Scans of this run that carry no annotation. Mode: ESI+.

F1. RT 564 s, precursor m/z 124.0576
84.9582 941
111.0164 302
113.9542 197
114.0320 325
115.9647 593
124.0561 999

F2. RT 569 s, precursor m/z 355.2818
76.0295 45
93.0690 42
115.0350 44
118.0754 45
131.0897 45
145.1059 40
169.0319 47
177.0064 45
201.1123 58
259.2188 60
259.8802 58
263.2268 49
265.0056 40
272.0708 62
299.9199 40
310.0825 49
311.1744 49
321.0087 44
331.3018 158
353.2328 83
353.2869 91
355.2834 999

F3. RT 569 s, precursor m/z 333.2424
91.0533 62
127.1436 137
131.0022 82
143.0861 94
151.0959 70
160.0135 86
168.0258 74
173.1266 94
242.9083 121
246.8808 86
250.1121 98
254.9115 66
267.0304 121
279.9217 94
287.1707 125
290.1949 168
305.9301 66
314.0363 74
315.1325 94
331.1967 94
331.2324 90
333.2430 999

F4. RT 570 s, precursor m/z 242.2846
119.9166 59
131.0030 65
132.0536 59
150.0666 95
151.9865 100
154.9911 41
178.0720 50
178.9790 74
201.9445 74
203.0274 71
210.8804 44
211.1489 89
221.1212 130
223.2078 74
229.8941 68
238.9198 100
242.2873 999

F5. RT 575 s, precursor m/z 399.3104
115.9657 99
117.9621 54
119.0826 42
133.9795 59
135.1181 48
149.0051 81
167.0009 40
170.0277 42
202.0788 57
221.0916 44
229.0748 48
257.0789 48
271.2046 48
276.9396 61
315.1032 113
345.6546 57
357.2340 42
361.0645 59
370.2050 54
380.2884 54
396.8010 42
399.3090 999

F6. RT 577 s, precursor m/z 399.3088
90.0558 35
175.1424 33
205.8930 28
207.1429 26
222.1433 32
224.9811 34
232.9342 39
234.1542 35
243.0939 27
247.7710 28
266.9444 27
281.1170 28
321.9202 27
329.0489 35
330.8238 40
338.1437 31
344.0615 32
350.0752 29
357.0298 35
367.2654 31
374.0649 35
399.3084 999

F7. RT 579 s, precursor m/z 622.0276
163.1259 26
236.0517 21
243.9428 30
245.9446 30
246.9194 25
267.9428 51
269.9408 21
289.9427 22
341.1810 60
349.9664 31
373.9750 21
391.9782 24
393.9828 31
431.9861 21
455.9861 38
475.9996 72
477.9875 45
540.0027 108
558.0513 25
619.3760 23
619.4320 33
622.0306 999

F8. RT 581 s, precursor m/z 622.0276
159.0019 23
165.0206 28
183.9533 30
245.9371 40
247.9269 34
269.9346 36
289.9467 28
340.9980 26
341.1808 307
342.1844 59
351.9603 31
359.1926 44
393.9707 50
411.9790 25
413.9785 31
455.9934 26
477.9964 27
540.0007 38
541.0146 24
557.9924 25
619.4438 51
622.0293 999

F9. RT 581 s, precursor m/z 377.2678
128.0144 60
133.0865 78
149.0576 69
167.0192 72
174.1396 75
204.1897 81
221.9782 66
227.1662 75
244.2168 78
249.8733 63
273.0242 63
280.2363 110
282.2812 69
300.9268 69
318.9303 63
335.1381 86
335.1860 119
337.0399 69
340.1317 66
341.1651 98
356.8062 63
377.2650 999

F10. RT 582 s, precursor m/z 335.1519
142.9842 188
142.9996 144
146.9953 284
150.9778 170
154.9978 148
167.0017 166
167.0421 188
174.9944 541
178.0139 249
180.9799 209
189.0062 790
203.0246 650
214.0524 148
223.0299 231
225.0421 358
226.0381 153
230.0360 209
279.0898 192
317.1825 175
329.1242 196
333.1540 999
335.1544 785

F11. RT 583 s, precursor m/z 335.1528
131.0023 194
155.0012 119
155.9936 116
174.9894 221
179.0304 116
185.0129 130
189.0080 374
191.0031 125
199.0195 149
203.0248 191
207.0665 122
215.0286 172
225.0455 443
226.0460 138
243.0608 147
251.0394 133
279.0888 412
312.1724 127
331.1437 127
333.1515 924
333.2324 133
335.1526 999

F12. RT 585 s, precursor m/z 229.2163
81.0654 79
85.1024 95
103.0782 71
110.0499 107
131.0514 75
147.0395 87
163.9676 118
176.0432 95
183.0776 107
186.9476 154
187.0000 63
187.0389 91
190.9001 83
192.0885 87
200.9660 75
201.1025 237
204.9551 91
229.2188 999

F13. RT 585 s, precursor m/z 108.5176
86.9533 149
87.0035 999
96.0076 838
97.0022 299
98.0159 562
106.0751 184

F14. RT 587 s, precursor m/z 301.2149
115.0761 64
147.0412 50
152.9650 50
171.1175 61
187.0775 53
187.9574 75
191.9721 39
193.1313 78
212.0883 53
212.8998 55
251.0601 36
255.2130 50
256.0421 69
257.9110 44
259.2590 64
264.9798 89
272.2890 36
276.8984 55
299.3582 69
301.2115 999

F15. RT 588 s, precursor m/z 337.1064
81.0671 93
131.0003 109
140.9851 106
147.0142 99
161.1395 89
167.0072 106
171.0294 122
181.0272 99
190.9988 99
198.1226 99
199.9990 106
216.9959 106
225.0720 99
262.9957 96
266.9432 116
273.8914 112
294.9135 205
295.9227 106
300.9200 106
335.1465 284
335.2469 129
337.1046 999

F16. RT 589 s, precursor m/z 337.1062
123.1091 123
125.0168 115
131.0011 119
162.9193 136
176.9864 132
189.0036 140
189.1238 115
192.9985 136
222.0190 144
229.0363 201
251.9132 123
265.1152 152
265.8895 119
274.9497 222
281.0005 132
294.9086 123
327.2730 127
329.9704 111
335.1466 193
335.2019 136
335.2578 637
337.1026 999

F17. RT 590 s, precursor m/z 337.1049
83.0872 107
105.0699 84
116.9637 80
132.9984 94
176.9879 67
179.0088 74
193.0006 60
202.0516 137
202.9333 130
223.0280 87
236.9479 77
260.9903 134
272.9342 120
276.9386 67
292.8449 63
312.9175 77
327.9404 77
331.2133 94
335.1509 174
335.2105 120
335.2602 147
337.1014 999

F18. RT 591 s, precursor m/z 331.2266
128.9581 41
149.0177 102
149.0600 82
205.0312 37
211.1521 58
217.8791 61
227.0677 72
229.8927 68
241.9119 58
254.9130 82
258.9669 99
266.9447 126
273.1377 55
275.9051 92
286.9262 41
300.1938 99
313.2703 102
314.1103 99
331.2242 999

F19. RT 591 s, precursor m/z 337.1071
83.0102 112
107.0867 66
133.9287 76
153.9721 105
165.9109 69
175.1159 73
195.0258 69
200.9386 89
231.8628 73
245.8981 69
251.8316 96
264.9476 125
278.2465 204
292.8985 82
294.2242 96
294.8913 96
308.9021 73
313.9176 69
319.2894 148
331.2145 132
335.2501 221
337.1041 999

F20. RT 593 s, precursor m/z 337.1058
158.9077 45
178.0273 52
211.1236 54
246.8813 57
248.9131 40
250.9489 57
258.8544 50
264.8944 45
266.8930 69
267.2404 69
275.9262 45
279.0879 59
289.0554 43
295.1124 47
298.8991 43
310.9355 57
312.8354 43
316.8967 102
335.1530 102
335.2529 151
335.3008 76
337.1038 999

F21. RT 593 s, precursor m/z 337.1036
115.1111 92
156.8889 81
209.8667 115
216.8985 100
223.0261 123
238.9078 85
246.8768 96
246.9438 92
263.0002 92
265.0793 119
268.8914 85
277.8968 104
278.9182 127
293.1435 142
295.8992 92
312.8644 88
312.9023 81
319.2574 100
330.9510 92
335.1315 81
335.2588 230
337.1063 999

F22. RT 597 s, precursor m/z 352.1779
131.0004 189
157.0145 124
164.9968 121
167.0382 158
173.0533 147
176.9952 128
184.9896 132
185.0148 128
185.0462 173
189.0067 656
199.0262 373
207.0705 136
231.0529 136
311.1501 633
311.1920 143
313.1480 268
327.1651 332
329.1612 999
330.1602 192
331.1623 177
331.3003 147
352.1782 158

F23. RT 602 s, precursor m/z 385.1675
140.9835 427
155.0001 468
157.0188 202
167.0021 683
169.0144 320
176.9906 212
183.0167 242
185.0065 266
189.0094 444
191.0002 619
198.9989 235
205.0165 286
211.0291 252
215.0218 320
217.0224 256
220.0115 215
245.0679 212
253.0686 259
259.0628 229
277.0737 383
383.1653 999
385.1682 919

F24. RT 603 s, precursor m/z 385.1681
131.0027 157
136.9937 145
140.9845 264
143.0012 307
154.9974 206
164.9950 230
169.0211 145
174.9907 162
176.9926 167
181.0168 172
189.0059 602
191.0058 169
201.0033 135
205.0142 194
209.0051 196
211.0268 293
213.0224 157
215.0179 305
217.0203 230
251.0581 186
383.1686 999
385.1657 711

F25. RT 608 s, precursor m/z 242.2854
85.1005 64
93.0210 56
107.0822 56
112.0306 64
134.0320 72
152.9679 29
158.0871 70
159.0057 56
182.0229 56
184.9481 64
194.9998 64
222.9073 70
223.1694 123
223.2095 75
224.1107 72
242.2865 999

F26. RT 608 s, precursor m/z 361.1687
131.0019 191
142.9795 251
153.0208 161
153.9948 154
168.9974 181
174.9902 161
177.0192 168
179.0169 164
181.0163 241
185.0108 382
188.9917 225
189.0101 355
190.9945 161
205.0336 268
209.0713 148
211.0291 255
223.0295 302
225.0185 201
263.0581 292
330.2209 171
359.1663 275
361.1664 999

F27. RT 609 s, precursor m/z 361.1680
130.9999 126
140.9823 107
155.0013 130
157.0158 251
166.9996 155
171.0379 205
183.0071 128
185.0094 186
191.0024 255
195.0346 115
203.0234 184
223.0215 165
225.0280 101
229.0338 145
239.0382 103
241.0344 176
251.0529 117
265.0582 103
267.0556 103
291.0927 119
359.1678 224
361.1684 999

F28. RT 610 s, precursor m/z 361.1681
157.0160 115
164.9953 121
167.0378 121
189.0062 152
192.9964 140
198.9879 135
209.0555 118
217.0322 171
223.0242 149
225.0453 216
226.0277 135
229.0089 163
239.0224 123
249.0429 267
265.0589 157
266.0673 123
267.0597 140
278.0803 126
291.0910 123
343.2048 174
359.1639 631
361.1667 999

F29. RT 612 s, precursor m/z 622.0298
131.9583 17
189.0056 18
290.9272 17
331.9544 26
338.1660 19
339.1633 67
340.1684 15
341.1613 18
343.1931 129
344.1961 31
351.9604 32
361.2070 83
373.9666 19
393.9757 36
475.9847 23
477.9826 21
540.0109 63
558.0111 23
618.5152 17
618.5698 19
620.3698 19
622.0291 999

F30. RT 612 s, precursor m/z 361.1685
99.0834 223
142.9961 256
153.9884 133
156.9968 199
189.0081 147
201.0088 204
203.0213 161
209.0096 156
217.0267 142
223.0326 213
224.0383 137
228.0265 128
229.0470 189
253.0878 189
259.1017 156
319.1945 213
337.2079 999
338.2123 298
355.2196 133
359.1714 270
359.2145 142
361.1655 417

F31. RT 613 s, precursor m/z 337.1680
130.9999 107
140.9836 68
142.9989 70
152.9982 50
157.0158 78
169.0112 48
170.9929 54
174.9911 95
176.9901 87
185.0109 70
187.0128 51
189.0052 334
191.0011 57
199.0016 103
199.0284 58
200.9992 86
215.0183 50
223.1011 53
225.0345 77
239.0586 115
335.1652 178
337.1679 999

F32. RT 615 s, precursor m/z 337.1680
140.9847 80
143.0033 54
150.9809 45
155.0020 64
169.0171 71
174.9915 103
177.0283 58
179.0163 51
181.0557 57
183.0239 60
185.0130 97
189.0080 255
198.9990 69
199.0258 70
203.0231 142
205.0207 58
225.0431 54
229.0348 55
241.0692 56
253.0779 51
335.1606 98
337.1674 999

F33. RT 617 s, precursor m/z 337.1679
146.9969 86
151.0059 70
155.0003 65
157.0163 93
164.9973 132
165.0205 97
169.0144 122
171.0315 86
179.0184 65
181.0606 65
184.9881 69
185.0441 80
189.0059 300
190.9982 138
198.9992 66
203.0208 157
213.0435 77
225.0375 83
239.0566 125
253.0793 69
335.1721 87
337.1700 999

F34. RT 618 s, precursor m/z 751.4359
163.1158 22
180.8990 27
207.9680 23
220.0403 22
244.0510 23
261.1775 23
289.9830 24
334.1541 19
387.1889 23
449.2556 39
451.2704 22
530.4996 20
542.1638 24
634.6862 24
655.5154 20
683.9270 27
707.0176 22
708.5238 24
739.4775 24
748.4674 20
749.4193 54
751.4406 999

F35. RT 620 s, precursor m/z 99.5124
79.0169 736
88.0061 999
92.9496 291
96.0097 958
97.0093 680
97.0294 333
98.0055 527

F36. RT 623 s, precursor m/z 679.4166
88.0229 11
175.1305 10
184.0730 73
184.8962 10
247.1700 11
267.1205 12
325.1908 13
348.2001 10
378.2339 13
379.2654 11
431.9138 13
480.2903 15
529.2544 11
547.3212 14
548.3566 10
598.9114 11
615.7821 11
675.4700 17
676.4153 19
677.2828 19
677.4064 121
679.4152 999

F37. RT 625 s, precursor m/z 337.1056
113.0194 81
130.9973 101
162.9106 51
196.0240 81
236.9323 54
264.1717 84
266.9411 44
274.0992 71
294.8896 71
294.9081 61
295.8553 47
296.9009 233
298.9549 71
309.9108 54
313.0027 95
323.7218 61
337.1073 999

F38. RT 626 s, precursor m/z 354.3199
75.0241 105
83.0820 112
89.0388 73
93.0364 153
113.0815 86
115.0336 67
115.0579 89
117.0736 112
131.0890 89
178.8872 128
220.9466 115
229.0513 80
270.8702 77
278.9476 70
313.2858 86
324.7332 83
327.4010 86
331.3040 999
332.3001 118
333.3025 160
334.2221 67
354.3199 960

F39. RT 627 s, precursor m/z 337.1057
187.1137 54
206.9285 95
214.8805 81
220.8955 58
232.9419 78
235.8454 64
237.1516 88
242.8857 81
245.0410 64
258.8889 58
285.9019 54
296.9013 125
303.3123 95
312.9031 61
320.2940 58
325.0414 61
329.8310 85
334.9785 58
335.2572 71
337.1031 999

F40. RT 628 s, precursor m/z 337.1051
89.0578 72
131.0021 72
134.9903 83
171.0585 96
184.8791 65
189.0039 100
192.8726 65
193.8770 83
211.9645 117
220.9262 72
222.0898 93
226.0543 65
226.8966 79
234.9702 62
238.9017 72
241.9441 131
262.9427 79
275.2335 83
319.2899 114
335.2108 114
335.2493 183
337.1050 999

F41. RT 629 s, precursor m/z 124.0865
116.9702 67
124.0858 999

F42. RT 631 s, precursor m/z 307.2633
81.0687 276
83.0884 80
84.0394 85
95.0796 137
109.0976 204
110.1027 70
115.0383 104
115.0743 75
123.0803 65
135.1174 112
137.1315 99
147.0780 62
151.1541 80
164.0551 94
165.1787 122
179.1826 67
194.0707 67
213.0275 99
223.1749 72
226.9756 65
278.9224 65
307.2617 999

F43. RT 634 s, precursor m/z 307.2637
81.0690 186
95.0847 362
109.1002 253
115.0368 163
121.0925 115
123.1158 192
153.0929 99
161.1325 125
165.1598 133
173.1317 123
218.9983 101
223.1713 309
233.0646 125
261.9338 176
265.2132 216
271.2638 104
276.8622 112
289.2550 165
290.8889 123
305.1731 205
305.2480 525
307.2663 999

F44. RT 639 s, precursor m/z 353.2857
93.0349 45
105.0730 40
111.0663 40
137.1260 40
189.0115 74
196.0261 40
213.0104 60
246.1096 37
253.1606 44
291.2444 55
299.8539 44
314.3058 42
331.1663 62
331.2183 39
331.3062 203
332.2862 42
332.3175 59
346.1837 40
349.1248 39
351.2495 40
351.2959 40
353.2868 999

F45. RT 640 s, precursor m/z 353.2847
77.0033 73
85.0998 37
90.0514 39
113.0800 65
115.0364 48
145.0168 39
174.9899 54
205.0160 40
215.0402 42
266.1883 50
273.1021 48
291.1304 47
326.1512 44
330.4078 51
331.1850 64
331.3056 212
332.2966 50
349.1612 40
351.2413 73
351.2659 67
351.3017 44
353.2848 999

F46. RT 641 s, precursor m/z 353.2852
97.0992 98
111.9245 90
117.0642 102
131.0839 73
133.1016 82
165.1699 143
177.0054 73
189.0011 82
215.1812 102
251.2805 94
275.2719 126
293.1355 102
306.8096 77
307.8127 106
331.3059 465
332.1849 86
334.6534 106
346.1724 110
347.1791 102
351.2082 86
351.2317 139
353.2850 999

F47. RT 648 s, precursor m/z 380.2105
140.9851 322
157.0141 142
167.0141 135
174.9921 198
181.0556 280
185.0124 330
189.0075 259
193.0624 188
199.0137 156
203.0254 223
213.0514 145
215.0283 152
237.1269 220
241.0741 230
243.0678 202
337.1636 305
339.1812 581
341.1736 209
357.1949 999
358.1923 358
359.1866 202
360.1956 177

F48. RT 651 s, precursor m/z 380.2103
139.0040 157
142.9997 185
157.0136 96
167.0384 138
174.0090 81
174.9917 231
185.0107 221
187.0069 113
189.0060 180
195.0703 125
197.0615 106
199.0000 84
203.0222 170
265.2625 81
335.1546 138
339.1881 549
340.1895 175
341.1844 197
355.1966 96
357.1937 999
359.1948 330
360.1866 86

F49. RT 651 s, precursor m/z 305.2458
171.9495 102
183.1055 57
186.8591 88
189.0897 93
199.0654 119
215.1343 62
217.0963 102
228.0083 97
246.0680 124
259.2430 75
263.1176 97
281.8385 75
285.2194 106
287.8275 93
305.2436 999

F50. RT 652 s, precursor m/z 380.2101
97.1047 224
130.9971 141
140.9930 171
153.0205 166
155.0157 229
174.9904 205
185.0147 180
189.0049 575
199.0256 190
200.9989 214
203.0233 327
207.0665 156
225.1523 146
260.1118 141
294.0101 141
337.1747 273
339.1402 288
339.1878 210
340.1850 166
357.1909 999
358.1930 468
359.1913 161

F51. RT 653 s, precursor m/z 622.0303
166.0865 22
175.1402 21
208.9662 36
233.1803 39
245.9400 42
246.9160 21
247.9306 24
254.9283 23
274.9305 29
287.9452 20
309.9512 23
331.9489 41
332.9518 21
336.9478 26
351.9650 22
393.9784 29
413.9866 31
455.9976 26
470.2384 21
540.0094 131
557.9819 36
622.0287 999

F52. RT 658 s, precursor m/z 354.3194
75.0203 110
93.0404 108
95.0201 67
97.0141 69
99.0639 94
111.0609 65
113.0588 65
120.0499 57
131.0900 116
133.0860 67
140.1098 57
147.0634 61
175.9389 88
293.1880 63
313.2927 122
331.2343 84
331.3022 777
332.3047 143
332.9044 75
338.3448 67
349.3066 110
354.3199 999

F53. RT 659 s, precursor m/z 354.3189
75.0264 121
77.0057 246
85.0477 93
99.0611 77
117.0735 118
125.0678 80
127.0911 83
129.0736 109
135.0842 73
137.1316 115
139.1520 77
165.0922 83
252.8443 86
296.7447 83
311.2739 137
313.2909 201
331.3019 999
332.3160 93
333.8334 77
337.8174 102
349.3183 259
354.3199 740

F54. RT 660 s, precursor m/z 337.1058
115.0383 77
151.0924 55
154.0643 90
156.8831 81
202.1683 141
210.9202 128
236.9417 68
238.9289 137
292.1297 77
313.8286 85
319.1525 102
321.3156 77
337.1040 999

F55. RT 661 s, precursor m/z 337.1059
135.1159 67
166.9810 72
195.1238 46
213.0731 67
221.8967 46
234.9005 108
275.2544 54
282.2378 46
288.8517 62
303.2525 67
319.2392 54
335.2890 57
337.1028 999

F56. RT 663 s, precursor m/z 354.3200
75.0243 111
77.0051 85
95.0174 93
117.0720 183
131.0887 312
133.0873 72
135.0827 98
136.0608 90
147.0910 137
191.1581 93
217.0741 72
235.2434 75
272.1191 80
313.2879 124
314.1670 72
331.2620 93
331.3068 991
332.3056 323
349.3094 95
351.8435 93
352.2584 98
354.3200 999

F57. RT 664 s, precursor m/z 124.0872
84.9506 102
115.9650 241
116.9488 73
124.0855 999

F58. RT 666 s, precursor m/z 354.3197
75.0258 339
113.0807 182
117.0730 275
118.0664 93
131.0838 143
133.0872 164
135.0833 107
148.0875 107
159.1209 178
165.1123 136
184.0837 157
242.8487 118
253.2917 96
265.2636 161
301.1076 168
313.2701 168
313.2964 100
331.3058 935
332.3036 264
339.3434 103
352.1757 125
354.3218 999

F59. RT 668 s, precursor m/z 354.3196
77.0055 185
95.0149 50
108.0510 65
117.0760 65
125.0628 49
131.0884 97
132.0938 45
153.1734 65
280.9218 49
286.0334 47
312.8893 49
313.2935 265
315.2968 73
328.3140 50
329.3259 54
331.1544 52
331.2271 77
331.3053 812
332.3067 219
349.3139 121
350.3251 52
354.3184 999

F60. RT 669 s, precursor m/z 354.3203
77.0060 127
95.0164 79
113.0793 55
113.1341 58
117.0705 96
129.0761 77
131.0894 259
160.9034 77
237.9255 67
243.2116 70
262.8813 82
286.7463 58
311.2858 60
313.2881 195
330.2914 58
331.1801 60
331.3047 999
332.3125 430
333.3051 70
338.3591 60
349.3187 120
354.3204 848

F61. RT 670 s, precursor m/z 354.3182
77.0050 41
95.0141 176
102.0340 59
117.0719 47
125.0649 53
127.1458 49
179.1842 59
243.2180 66
307.2480 53
309.9051 66
313.2980 314
314.2885 45
314.8640 64
329.2910 43
331.2302 55
331.3036 859
332.3022 150
334.1141 45
336.6899 66
349.3157 125
350.3235 45
354.3187 999

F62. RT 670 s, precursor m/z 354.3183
75.0247 145
77.0069 54
97.1003 108
107.0513 95
118.0675 52
139.1407 67
147.0799 85
150.0992 52
151.1356 65
162.9037 52
191.1110 63
231.8792 56
285.8201 48
313.2958 197
330.7311 58
331.3045 999
331.9511 48
332.2662 54
332.3116 221
333.8356 65
352.3346 67
354.3182 847

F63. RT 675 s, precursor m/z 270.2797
92.9507 58
133.0991 68
140.9626 78
157.0917 44
200.9401 81
208.8437 50
221.1528 63
270.2816 999

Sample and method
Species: Mus musculus
Instrument: maXis
Preparation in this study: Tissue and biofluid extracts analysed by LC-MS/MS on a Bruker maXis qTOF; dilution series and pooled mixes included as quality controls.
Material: liver
Treatment: saline, Streptococcus
Dataset: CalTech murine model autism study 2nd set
